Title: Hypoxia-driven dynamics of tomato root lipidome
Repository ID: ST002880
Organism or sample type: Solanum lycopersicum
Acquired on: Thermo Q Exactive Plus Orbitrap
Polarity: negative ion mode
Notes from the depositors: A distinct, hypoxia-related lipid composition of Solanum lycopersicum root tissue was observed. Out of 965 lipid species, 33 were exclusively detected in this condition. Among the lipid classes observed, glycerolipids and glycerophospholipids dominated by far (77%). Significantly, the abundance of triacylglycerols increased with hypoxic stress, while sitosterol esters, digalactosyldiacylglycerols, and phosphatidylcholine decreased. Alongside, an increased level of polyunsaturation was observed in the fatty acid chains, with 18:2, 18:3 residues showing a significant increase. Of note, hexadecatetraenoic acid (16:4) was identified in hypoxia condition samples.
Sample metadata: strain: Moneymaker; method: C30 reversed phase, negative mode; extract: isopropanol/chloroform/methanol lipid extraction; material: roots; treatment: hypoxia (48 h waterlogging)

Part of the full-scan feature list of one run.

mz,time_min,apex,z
100.9245,7.02,3.2e5,-
117.9177,7.02,3.1e5,-
131.9144,7.02,3.1e5,-
112.9450,7.02,9.6e4,-
144.9164,7.02,9.0e4,-
145.0859,7.02,5.7e4,-
115.8787,7.03,7.5e4,-
144.8654,7.03,7.1e4,-
112.9808,7.09,6.9e4,-
144.8672,7.09,6.0e4,-
100.9245,7.09,3.0e5,-
112.9804,7.10,9.2e4,-
115.9153,7.10,7.2e4,-
144.9790,7.10,6.7e4,-
113.0230,7.11,1.0e5,-
115.9599,7.11,7.1e4,-
112.9800,7.13,9.0e4,-
115.9154,7.13,7.0e4,-
112.9461,7.15,7.2e4,-
605.4060,7.16,8.4e4,-
115.8784,7.17,7.1e4,-
562.3832,7.17,5.6e4,1
561.3796,7.20,1.4e5,-
100.9245,7.21,3.1e5,-
112.9800,7.21,8.6e4,-
144.9164,7.21,8.2e4,-
144.9786,7.25,6.3e4,-
148.9379,7.25,5.6e4,-
131.9144,7.29,2.9e5,-
112.9806,7.32,8.2e4,-
100.9245,7.32,3.2e5,-
117.9177,7.35,3.1e5,-
131.9144,7.35,3.1e5,-
100.9245,7.36,3.2e5,-
112.9803,7.36,9.8e4,-
144.9165,7.36,8.7e4,-
115.9150,7.36,8.7e4,-
114.9327,7.37,3.1e5,-
115.9594,7.40,8.3e4,-
144.9784,7.40,7.0e4,-
101.9227,7.41,1.2e5,-
113.0235,7.41,1.0e5,-
115.8791,7.44,7.8e4,-
112.9455,7.45,8.9e4,-
144.8660,7.45,7.4e4,-
100.9245,7.46,2.9e5,-
610.4090,7.46,7.6e4,1
163.9208,7.46,6.0e4,-
112.9808,7.49,7.9e4,-
144.9174,7.49,7.4e4,-
100.9245,7.53,2.9e5,-
605.4062,7.55,1.8e5,-
113.0227,7.55,1.2e5,-
100.9245,7.56,3.1e5,-
101.9323,7.56,3.1e5,-
112.9460,7.56,8.6e4,-
118.9351,7.56,8.3e4,1
173.9253,7.57,3.6e5,-
112.9802,7.57,1.0e5,-
118.9314,7.57,5.9e4,-
159.8929,7.57,5.8e4,-
174.9254,7.57,5.6e4,-
606.4096,7.58,7.2e4,1
144.9163,7.59,8.1e4,-
144.8669,7.60,6.6e4,-
117.9177,7.62,3.1e5,-
792.4825,7.63,2.7e5,1
206.8827,7.63,6.4e4,-
113.0230,7.66,1.2e5,-
156.8938,7.67,6.0e4,-
100.9245,7.68,3.2e5,-
210.9159,7.69,9.0e4,-
144.9787,7.69,7.1e4,-
564.3605,7.69,5.4e4,-
580.3622,7.70,2.4e5,1
522.3565,7.72,3.1e5,1
115.9148,7.72,7.6e4,-
563.3565,7.73,1.2e5,-
102.9305,7.73,8.1e4,-
117.9177,7.74,3.6e5,-
213.9102,7.74,1.6e5,-
160.9345,7.74,1.3e5,-
112.9447,7.74,9.5e4,-
160.8916,7.74,6.2e4,-
825.4566,7.76,5.3e4,1
115.9598,7.76,7.8e4,-
100.9245,7.77,3.3e5,1
101.9323,7.77,3.3e5,-
256.9062,7.77,9.9e4,-
130.9277,7.78,2.1e5,-
259.9006,7.78,1.8e5,1
112.9460,7.78,1.0e5,-
115.9151,7.78,8.6e4,-
115.8796,7.78,8.4e4,-
144.9270,7.78,8.2e4,-
734.4769,7.78,8.1e4,1
336.8557,7.78,5.8e4,-
241.9134,7.78,5.5e4,-
114.9327,7.79,3.2e5,-
134.9206,7.79,1.3e5,-
162.8924,7.79,9.1e4,-
923.5057,7.79,7.2e4,1
113.0230,7.82,1.3e5,-
112.9802,7.82,1.1e5,-
144.9164,7.82,9.0e4,-
144.9790,7.82,6.8e4,-
145.0859,7.82,5.6e4,-
112.9448,7.85,8.9e4,-
115.8784,7.85,6.7e4,-
115.9153,7.88,7.6e4,-
144.9168,7.88,7.5e4,-
130.9277,7.88,1.6e5,-
112.9803,7.88,9.6e4,-
117.9177,7.91,2.8e5,-
840.5400,7.91,7.7e4,-
115.8795,7.92,7.0e4,-
130.9277,7.95,1.7e5,-
704.4300,7.96,1.9e5,1
327.2906,7.96,1.2e5,1
133.9223,7.97,3.8e5,-
100.9245,7.97,3.0e5,-
144.8665,7.97,6.3e4,-
115.8780,7.97,5.5e4,-
729.1784,7.99,5.3e4,1
112.9805,8.00,9.0e4,-
115.9153,8.01,6.9e4,-
117.9177,8.01,3.1e5,-
669.4588,8.02,8.2e4,1
115.9151,8.02,7.4e4,-
115.9601,8.02,6.6e4,-
101.9227,8.04,8.7e4,-
113.0228,8.05,1.3e5,-
131.9144,8.06,2.3e5,-
260.8990,8.06,5.6e4,-
112.9808,8.08,8.7e4,-
130.9277,8.09,1.7e5,-
144.9165,8.10,6.2e4,-
112.9801,8.12,1.2e5,-
112.9459,8.12,1.2e5,-
399.3480,8.12,7.3e4,1
113.9249,8.14,4.3e5,-
428.1871,8.14,4.0e5,1
383.1896,8.14,1.6e5,1
752.4872,8.14,7.5e4,1
113.0224,8.15,1.4e5,-
115.9153,8.15,6.8e4,-
112.9803,8.16,1.5e5,-
133.9223,8.17,3.3e5,-
112.9453,8.17,1.3e5,-
158.9897,8.17,7.7e4,-
794.4981,8.20,8.2e4,1
115.9159,8.21,5.4e4,-
112.9803,8.23,1.4e5,-
113.0238,8.23,1.1e5,-
100.9245,8.25,2.5e5,-
130.9277,8.25,1.8e5,-
112.9457,8.25,1.4e5,-
248.9603,8.25,1.0e5,-
594.4092,8.25,6.4e4,-
145.0859,8.25,6.1e4,-
114.9885,8.25,1.1e5,-
158.9897,8.25,9.6e4,-
115.9606,8.25,5.6e4,-
118.9229,8.26,3.3e5,-
593.4060,8.27,1.3e5,-
160.9782,8.28,1.0e5,-
115.9151,8.30,6.0e4,-
112.9802,8.31,1.5e5,-
158.9675,8.31,6.1e4,-
158.9096,8.31,5.3e4,-
160.9728,8.32,2.5e5,-
113.9249,8.33,4.2e5,-
113.0226,8.33,1.5e5,-
115.9591,8.33,5.8e4,-
159.0382,8.33,5.2e4,-
112.9806,8.37,1.4e5,-
121.0281,8.38,1.5e5,-
113.0231,8.39,1.4e5,-
112.9462,8.39,1.0e5,-
100.9245,8.41,2.3e5,-
130.9277,8.41,1.6e5,-
113.0225,8.43,1.3e5,-
137.0232,8.43,6.7e4,-
115.9151,8.43,6.5e4,-
113.0236,8.46,1.1e5,-
112.9453,8.47,1.3e5,-
146.9222,8.50,1.1e5,-
115.8789,8.51,5.5e4,-
133.9223,8.52,3.1e5,-
399.3480,8.52,7.1e4,-
619.4217,8.53,2.5e5,1
138.0184,8.53,1.2e5,-
113.0226,8.54,1.5e5,-
121.0281,8.56,1.5e5,-
133.9223,8.57,3.6e5,-
100.9245,8.57,2.5e5,-
113.0230,8.58,1.7e5,-
112.9462,8.58,1.2e5,-
115.9593,8.59,6.1e4,-
144.9786,8.60,5.6e4,-
837.4830,8.61,1.4e5,1
160.8916,8.61,5.6e4,-
149.9357,8.62,4.2e5,-
853.4874,8.62,3.0e5,1
303.8985,8.62,2.6e5,-
130.9277,8.62,1.5e5,-
144.9163,8.62,6.0e4,-
115.9150,8.64,6.8e4,-
133.9223,8.65,3.2e5,-
112.9803,8.65,1.6e5,-
112.9447,8.66,1.2e5,-
342.8550,8.70,9.7e4,-
594.3779,8.72,9.0e4,-
213.9180,8.73,5.3e4,-
789.4798,8.76,3.8e5,1
112.9459,8.76,1.4e5,-
145.0859,8.78,5.7e4,-
144.9164,8.78,5.4e4,-
113.9248,8.79,4.2e5,-
118.9228,8.79,3.7e5,-
100.9245,8.79,2.6e5,-
112.9804,8.79,1.4e5,-
115.9151,8.79,6.8e4,-
336.8556,8.79,5.7e4,-
117.0179,8.80,6.9e4,-
113.0232,8.82,1.5e5,-
115.9592,8.82,6.0e4,-
257.9085,8.83,1.6e5,-
160.9344,8.83,9.8e4,-
119.9230,8.84,5.4e4,-
417.8758,8.84,5.4e4,-
144.9163,8.84,5.7e4,-
112.9446,8.86,1.1e5,-
134.9206,8.88,1.1e5,-
210.9159,8.88,8.1e4,-
112.9804,8.89,1.5e5,-
256.9062,8.89,7.0e4,-
115.9602,8.89,6.6e4,-
201.8584,8.89,5.9e4,-
131.9144,8.89,2.2e5,-
113.0235,8.89,1.7e5,-
144.9168,8.89,6.3e4,-
842.5553,8.89,5.7e4,1
118.9229,8.90,4.3e5,-
199.8504,8.90,1.8e5,-
200.8582,8.91,2.4e5,-
259.9006,8.92,1.4e5,-
304.8985,8.92,6.7e4,-
607.4218,8.95,1.5e5,1
341.3061,8.95,9.3e4,-
115.9156,8.95,5.9e4,-
115.9157,8.96,5.4e4,-
144.8660,8.96,5.5e4,-
131.9144,8.98,2.4e5,-
112.9802,8.98,1.6e5,-
144.9164,8.98,6.2e4,-
162.0186,8.99,7.4e4,-
113.0231,9.00,1.8e5,-
144.9779,9.00,5.4e4,-
133.9223,9.01,3.9e5,-
100.9245,9.01,2.7e5,-
114.9327,9.01,2.5e5,-
130.9277,9.01,1.7e5,-
117.9177,9.02,2.9e5,-
112.9808,9.02,1.4e5,-
117.9238,9.02,9.0e4,-
112.9452,9.02,1.4e5,-
147.9200,9.02,8.8e4,-
112.9875,9.06,1.5e5,-
158.9896,9.06,9.1e4,-
765.4717,9.07,6.2e4,-
121.0281,9.08,1.5e5,-
113.0233,9.10,1.4e5,-
146.9222,9.10,9.4e4,-
115.9602,9.10,5.9e4,-
118.9228,9.11,2.9e5,-
134.8934,9.11,2.1e5,-
112.9459,9.11,1.3e5,-
144.8658,9.13,5.3e4,-
117.9177,9.14,2.8e5,-
100.9245,9.14,2.6e5,-
130.9277,9.14,1.7e5,-
115.9151,9.14,6.6e4,-
115.8788,9.14,6.4e4,-
112.9803,9.16,1.4e5,-
113.0221,9.16,1.1e5,-
158.9896,9.17,8.4e4,-
261.9141,9.17,7.4e4,-
158.9675,9.17,6.0e4,-
112.9459,9.20,1.2e5,-
796.5137,9.20,2.4e5,1
271.0160,9.20,5.7e4,-
100.9245,9.23,2.0e5,-
113.0228,9.23,1.8e5,-
112.9802,9.23,1.4e5,-
475.3793,9.23,5.9e4,-
144.9171,9.23,5.4e4,-
619.4216,9.24,2.3e5,1
117.9177,9.26,2.6e5,-
115.9152,9.27,5.8e4,-
118.9228,9.29,3.1e5,-
100.9245,9.29,2.3e5,-
859.4828,9.29,5.4e4,1
829.4874,9.30,6.1e4,-
113.0236,9.31,1.6e5,-
112.9883,9.31,1.6e5,-
112.9802,9.31,1.4e5,-
113.9875,9.33,4.3e5,-
871.1846,9.33,6.9e4,-
872.1853,9.33,6.3e4,1
112.9458,9.34,1.4e5,-
239.0593,9.34,8.9e4,-
803.1971,9.35,4.3e5,1
248.9603,9.35,1.5e5,-
165.0398,9.36,5.8e4,-
146.9222,9.37,1.2e5,-
633.4373,9.38,1.0e5,1
113.9249,9.40,2.4e5,-
591.3880,9.40,2.0e5,1
113.0228,9.41,1.6e5,-
100.9245,9.41,1.4e5,-
131.9144,9.41,1.2e5,-
112.9803,9.43,1.4e5,-
638.4404,9.44,1.8e5,1
708.4614,9.44,1.1e5,-
231.9314,9.44,1.3e5,-
112.9803,9.46,1.4e5,-
112.9463,9.46,1.2e5,-
113.0234,9.47,1.5e5,-
113.0229,9.50,1.4e5,-
839.4986,9.53,1.9e5,1
100.9245,9.55,1.1e5,-
728.5323,9.56,8.2e4,1
817.4875,9.57,1.6e5,1
112.9451,9.57,1.2e5,-
109.1778,9.57,7.0e4,-
113.9248,9.58,2.5e5,-
109.0664,9.58,1.3e5,-
112.9805,9.58,1.1e5,-
143.0702,9.58,5.4e4,-
113.9248,9.63,2.8e5,-
117.9177,9.64,2.1e5,-
149.9357,9.64,3.9e5,-
621.4373,9.64,3.6e5,1
608.3936,9.64,7.5e4,-
100.9245,9.66,1.9e5,-
134.8934,9.67,4.2e5,-
112.9808,9.68,1.0e5,-
691.4342,9.68,9.0e4,-
131.9144,9.69,1.9e5,-
130.9277,9.69,1.5e5,-
201.8584,9.69,6.2e4,-
159.8928,9.69,6.1e4,-
219.8781,9.70,2.9e5,-
200.8582,9.70,2.5e5,-
224.8798,9.70,1.8e5,-
221.8783,9.70,1.7e5,-
218.8774,9.70,1.7e5,-
259.9006,9.70,1.6e5,-
160.9173,9.70,1.3e5,-
134.9206,9.70,9.3e4,-
336.8556,9.70,7.6e4,-
256.9062,9.70,7.1e4,-
156.8938,9.70,6.7e4,-
117.9237,9.70,6.4e4,-
115.9150,9.70,5.9e4,-
144.9163,9.70,5.9e4,-
333.8559,9.70,5.3e4,-
838.4332,9.71,8.5e4,1
188.8869,9.71,8.3e4,-
113.9248,9.72,4.4e5,-
220.8770,9.72,2.9e5,-
216.8791,9.72,2.7e5,-
117.9177,9.72,2.5e5,-
190.8876,9.72,1.3e5,-
162.8924,9.72,8.5e4,-
689.4247,9.72,8.2e4,1
160.8916,9.72,6.8e4,-
135.8936,9.72,6.0e4,-
136.8904,9.73,1.6e5,-
187.8879,9.73,8.9e4,-
184.8890,9.74,7.9e4,-
334.8546,9.74,5.7e4,-
112.9894,9.75,8.8e4,-
791.4951,9.75,6.2e4,1
770.4982,9.78,1.5e5,1
112.9800,9.81,1.5e5,-
113.0229,9.83,1.6e5,-
130.9277,9.83,1.1e5,-
810.5295,9.86,1.3e5,1
796.5135,9.86,9.5e4,1
112.9446,9.87,1.4e5,-
158.9897,9.87,1.0e5,-
101.9227,9.87,7.0e4,-
469.3146,9.87,5.7e4,-
401.3272,9.87,7.5e4,1
113.0234,9.89,1.6e5,-
112.9804,9.89,1.6e5,-
789.5163,9.89,1.1e5,1
131.0701,9.89,6.1e4,-
